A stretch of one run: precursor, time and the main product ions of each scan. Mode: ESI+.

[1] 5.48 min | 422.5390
peak	m/e	int
1	131.0017	92.8
2	149.0125	100.0
3	167.0241	46.3
4	331.9519	20.4

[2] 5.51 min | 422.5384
peak	m/e	int
1	98.9764	19.8
2	109.0739	15.6
3	112.9834	12.5
4	131.0015	70.0
5	149.0121	100.0
6	153.0651	14.6
7	167.0224	54.6
8	170.0913	29.4
9	197.1400	15.7
10	241.1299	58.3

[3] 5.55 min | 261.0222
peak	m/e	int
1	98.9736	5.2
2	112.9885	5.6
3	131.0008	68.6
4	132.0043	8.1
5	134.9925	5.0
6	149.0115	100.0
7	150.0151	5.0
8	166.9795	9.2
9	167.0233	26.1
10	184.9898	11.9

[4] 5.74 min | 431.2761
peak	m/e	int
1	149.0087	5.2
2	431.2763	100.0

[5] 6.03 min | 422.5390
peak	m/e	int
1	112.9906	21.4
2	131.0013	71.1
3	149.0114	100.0
4	167.0230	61.6

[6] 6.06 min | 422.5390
peak	m/e	int
1	98.9748	16.3
2	131.0010	100.0
3	149.0129	87.6
4	167.0228	37.6
5	223.0466	16.9

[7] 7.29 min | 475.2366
peak	m/e	int
1	319.1942	4.9
2	355.2192	14.6
3	365.1801	100.0
4	366.1853	18.6
5	383.1920	39.7
6	384.1924	17.0
7	401.1980	8.4

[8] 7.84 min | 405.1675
peak	m/e	int
1	315.1623	100.0
2	316.1647	13.4
3	333.1734	29.1

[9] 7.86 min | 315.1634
peak	m/e	int
1	105.0331	11.8
2	115.9790	4.6
3	123.0106	6.3
4	128.9851	4.7
5	137.0263	5.0
6	149.0598	44.4
7	203.0602	8.0
8	225.0783	7.3
9	243.0873	5.8
10	315.1616	100.0

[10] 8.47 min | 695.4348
peak	m/e	int
1	335.2575	19.4
2	367.1936	100.0
3	368.1984	20.7
4	385.2034	7.6
5	557.4923	4.3

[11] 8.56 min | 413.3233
peak	m/e	int
1	319.1910	4.3
2	337.2053	14.0
3	338.2077	2.6
4	410.4721	18.1
5	411.4754	6.2
6	413.3228	100.0

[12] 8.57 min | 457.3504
peak	m/e	int
1	337.2032	15.1
2	457.3517	100.0

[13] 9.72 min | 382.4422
peak	m/e	int
1	158.1891	3.0
2	242.2853	4.0
3	382.4417	100.0

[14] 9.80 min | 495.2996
peak	m/e	int
1	184.0746	1.3
2	318.7861	1.2
3	363.1979	1.3
4	495.3014	100.0

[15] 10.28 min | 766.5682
peak	m/e	int
1	184.0733	100.0
2	185.0755	7.0
3	387.2893	19.3
4	388.2921	5.3
5	622.4895	3.2
6	623.5048	4.2
7	625.5208	3.3
8	627.5345	13.2
9	628.5349	5.1
10	766.5750	5.6

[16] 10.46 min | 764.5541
peak	m/e	int
1	184.0733	58.8
2	203.1789	5.0
3	330.2780	4.9
4	341.3056	28.2
5	342.3100	4.3
6	361.2742	3.8
7	387.2901	10.8
8	623.5023	4.0
9	627.5349	100.0
10	628.5386	27.2

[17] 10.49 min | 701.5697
peak	m/e	int
1	184.0727	48.6
2	264.2693	33.8
3	265.2737	7.6
4	266.2846	6.7
5	279.2688	11.1
6	337.2742	100.0
7	338.2769	27.4
8	339.2813	8.6
9	364.2632	14.3
10	559.5123	7.6

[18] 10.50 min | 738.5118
peak	m/e	int
1	184.0732	100.0
2	185.0751	5.5
3	313.2739	12.2
4	314.2761	3.2
5	361.2740	10.7
6	597.4883	35.9
7	598.4908	17.0
8	599.4968	3.1

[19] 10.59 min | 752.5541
peak	m/e	int
1	184.0733	100.0
2	359.2596	36.1
3	363.2872	45.1
4	364.2888	10.7
5	387.2911	9.4
6	390.2834	9.9
7	609.5165	7.6
8	611.5379	23.7
9	612.5428	11.6
10	749.5259	7.6

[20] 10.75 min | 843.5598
peak	m/e	int
1	184.0727	9.1
2	385.2743	5.0
3	475.2858	4.0
4	533.3406	5.0
5	591.3706	6.3
6	699.5395	54.5
7	700.5400	23.0
8	701.5411	7.6
9	707.4471	5.8
10	843.5546	100.0

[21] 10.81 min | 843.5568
peak	m/e	int
1	184.0721	11.2
2	200.1157	5.1
3	417.2485	4.6
4	475.2892	6.2
5	649.4086	4.6
6	699.5364	20.2
7	700.5377	9.1
8	701.5474	5.7
9	707.4640	4.9
10	843.5550	100.0

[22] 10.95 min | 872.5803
peak	m/e	int
1	99.0816	3.2
2	115.0760	2.7
3	184.0735	4.2
4	200.1212	5.7
5	417.2501	2.6
6	475.2892	3.2
7	591.3759	2.4
8	649.4070	3.5
9	707.4578	4.7
10	872.5759	100.0

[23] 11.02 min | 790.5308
peak	m/e	int
1	120.9673	9.5
2	164.0083	19.8
3	184.0733	100.0
4	185.0758	8.8
5	627.5363	12.0
6	649.5170	31.3
7	650.5195	11.2
8	653.5548	15.0
9	747.4988	11.8
10	790.5352	26.5

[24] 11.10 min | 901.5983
peak	m/e	int
1	87.0452	3.6
2	417.2477	3.8
3	475.2904	3.2
4	533.3275	3.6
5	591.3741	2.9
6	649.4122	4.2
7	737.5142	2.6
8	765.4998	3.7
9	823.5479	3.5
10	901.5954	100.0

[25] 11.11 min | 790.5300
peak	m/e	int
1	164.0086	41.8
2	184.0739	100.0
3	646.4920	11.2
4	649.5157	29.2
5	650.5200	16.1
6	653.5519	25.2
7	654.5518	11.2
8	747.4934	19.7
9	787.5070	11.7
10	790.5365	35.3

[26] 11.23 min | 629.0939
peak	m/e	int
1	438.2842	4.9
2	447.2971	3.5
3	603.4092	3.5
4	629.0906	100.0

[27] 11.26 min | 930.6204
peak	m/e	int
1	99.0808	5.6
2	305.9827	2.9
3	417.2431	3.7
4	591.3695	3.0
5	592.3690	2.8
6	707.4574	3.1
7	765.4944	4.6
8	928.1377	4.7
9	928.6499	3.2
10	930.6177	100.0

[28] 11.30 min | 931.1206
peak	m/e	int
1	200.1191	4.7
2	417.2509	2.7
3	475.2866	3.5
4	533.3276	5.0
5	591.3740	2.8
6	649.4157	4.9
7	765.4993	4.5
8	928.6424	3.1
9	929.1480	3.3
10	931.1204	100.0

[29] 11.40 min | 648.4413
peak	m/e	int
1	337.1026	31.4
2	389.2518	8.7
3	438.2901	5.4
4	632.4167	6.7
5	645.5347	5.3
6	648.4390	100.0

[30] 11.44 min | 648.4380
peak	m/e	int
1	186.1291	2.4
2	337.1062	15.0
3	338.1093	2.9
4	409.2645	2.3
5	409.7729	2.4
6	447.2899	3.0
7	632.0828	4.5
8	645.5547	5.1
9	646.5474	3.2
10	648.4410	100.0

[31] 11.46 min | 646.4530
peak	m/e	int
1	337.1031	91.5
2	417.2465	76.3
3	438.2890	100.0
4	458.3008	46.0
5	481.8025	46.0
6	632.4134	50.3

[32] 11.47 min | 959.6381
peak	m/e	int
1	87.0420	4.6
2	99.0817	5.7
3	164.0087	4.5
4	591.3725	6.0
5	649.4194	5.0
6	790.5271	5.4
7	823.5400	3.6
8	957.1700	11.3
9	957.6617	6.8
10	959.6346	100.0

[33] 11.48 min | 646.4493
peak	m/e	int
1	87.0459	63.4
2	134.9999	70.2
3	337.1053	90.9
4	409.2670	68.7
5	417.2409	80.9
6	452.2844	82.5
7	496.3305	70.2
8	539.3485	67.9
9	591.3740	63.4
10	632.0972	100.0

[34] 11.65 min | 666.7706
peak	m/e	int
1	351.2293	4.4
2	475.2988	4.4
3	481.3067	5.1
4	510.3305	4.3
5	663.5021	12.7
6	664.4899	18.2
7	666.7708	100.0

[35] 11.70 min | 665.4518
peak	m/e	int
1	417.2444	100.0
2	438.2901	49.3
3	467.3123	64.4
4	475.2841	57.6
5	533.3306	51.2
6	651.4301	71.7
7	651.7787	98.5
8	662.4547	49.8
9	662.7429	49.3
10	663.4686	51.2

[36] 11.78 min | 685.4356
peak	m/e	int
1	683.4302	0.6
2	685.4349	100.0

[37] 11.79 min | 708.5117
peak	m/e	int
1	495.2687	63.6
2	496.2680	22.0
3	551.3286	77.6
4	552.3320	23.8
5	607.3910	81.3
6	608.3954	32.9
7	609.3949	7.9
8	663.4542	100.0
9	664.4569	48.7
10	665.4595	13.2

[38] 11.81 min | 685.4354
peak	m/e	int
1	685.4358	100.0

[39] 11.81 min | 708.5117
peak	m/e	int
1	495.2672	66.3
2	496.2683	19.3
3	551.3281	76.7
4	552.3318	36.5
5	607.3911	100.0
6	608.3937	38.2
7	609.4033	9.4
8	663.4531	91.8
9	664.4576	41.7
10	665.4548	8.1

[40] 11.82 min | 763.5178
peak	m/e	int
1	101.0710	100.0
2	102.0726	5.6
3	184.0715	9.0
4	623.5039	33.0
5	624.5068	12.2

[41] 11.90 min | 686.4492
peak	m/e	int
1	365.2216	2.9
2	417.2505	3.8
3	452.7846	3.0
4	481.3057	4.9
5	533.3245	3.0
6	670.7853	3.3
7	671.1158	3.9
8	671.4396	3.6
9	683.4374	3.1
10	686.4487	100.0

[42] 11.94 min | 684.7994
peak	m/e	int
1	394.2430	48.2
2	417.2399	43.1
3	452.2879	50.2
4	475.2892	51.8
5	481.3020	49.2
6	615.4947	100.0
7	649.4210	52.3
8	670.7963	50.2
9	671.7887	46.7

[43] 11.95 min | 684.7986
peak	m/e	int
1	423.2642	30.8
2	452.2828	50.5
3	475.2869	50.2
4	510.3221	42.6
5	615.4990	100.0
6	616.4940	52.2
7	649.4216	31.2
8	670.7729	64.4
9	671.1185	34.9
10	671.7657	31.5

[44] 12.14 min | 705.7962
peak	m/e	int
1	418.2607	3.7
2	452.2836	10.4
3	481.2997	5.9
4	641.5114	38.8
5	642.5180	15.9
6	690.1289	6.1
7	690.4594	7.2
8	705.7973	100.0

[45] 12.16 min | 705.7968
peak	m/e	int
1	423.2640	5.4
2	452.2879	4.6
3	475.2887	5.3
4	481.3081	3.8
5	510.3323	3.6
6	641.5124	18.5
7	642.5178	4.1
8	690.4701	5.9
9	690.8035	5.1
10	705.7980	100.0

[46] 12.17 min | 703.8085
peak	m/e	int
1	200.1220	52.3
2	229.1472	57.5
3	394.2390	89.1
4	423.2617	59.2
5	452.2809	50.6
6	533.3308	63.8
7	641.5021	72.4
8	649.4171	53.5
9	690.4490	100.0
10	691.1359	72.4

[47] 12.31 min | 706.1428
peak	m/e	int
1	135.0029	7.0
2	703.7256	7.6
3	706.1417	100.0

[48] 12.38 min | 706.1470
peak	m/e	int
1	158.9630	4.8
2	706.1467	100.0

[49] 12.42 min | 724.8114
peak	m/e	int
1	184.0731	9.9
2	335.2581	7.1
3	452.7808	5.7
4	481.3067	7.6
5	685.4383	13.5
6	709.8089	9.6
7	724.8110	100.0

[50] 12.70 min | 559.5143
peak	m/e	int
1	184.9823	5.6
2	559.5154	100.0

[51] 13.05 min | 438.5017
peak	m/e	int
1	135.0010	10.2
2	203.0534	4.1
3	438.5035	100.0

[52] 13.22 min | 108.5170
peak	m/e	int
1	57.9369	100.0
2	72.9371	49.9
3	74.9380	32.3
4	84.9459	25.9
5	88.0024	27.7
6	97.0103	71.1
7	99.9470	66.5
8	101.9481	42.8
9	102.9556	25.2
10	106.0140	32.0

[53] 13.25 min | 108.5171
peak	m/e	int
1	57.9372	100.0
2	88.0024	36.2
3	90.9487	18.3
4	97.0099	96.3
5	99.9488	55.7
6	100.9415	27.1
7	101.9486	20.6
8	106.0130	19.7

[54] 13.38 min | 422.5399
peak	m/e	int
1	131.0010	100.0
2	149.0121	77.1
3	167.0228	47.3
4	393.9688	25.7

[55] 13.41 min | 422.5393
peak	m/e	int
1	98.9749	16.0
2	112.9918	11.0
3	131.0011	71.3
4	149.0129	100.0
5	167.0221	34.1
6	252.8997	11.1
7	262.9291	13.8
8	321.8948	10.9
9	393.9743	14.8

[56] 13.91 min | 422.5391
peak	m/e	int
1	131.0008	100.0
2	149.0116	84.5
3	167.0257	40.4
4	328.0030	30.7

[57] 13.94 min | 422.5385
peak	m/e	int
1	131.0008	39.0
2	149.0111	100.0
3	167.0239	18.5
4	297.4879	16.3

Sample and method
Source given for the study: food metagenome
Instrument: maXis
Study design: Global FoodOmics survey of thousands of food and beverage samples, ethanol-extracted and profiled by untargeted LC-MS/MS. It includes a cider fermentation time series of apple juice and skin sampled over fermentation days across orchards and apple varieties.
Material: food
Method: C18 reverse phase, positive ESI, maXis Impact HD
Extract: ethanol-water
Project: GFOP - Food - Plate1-26;28
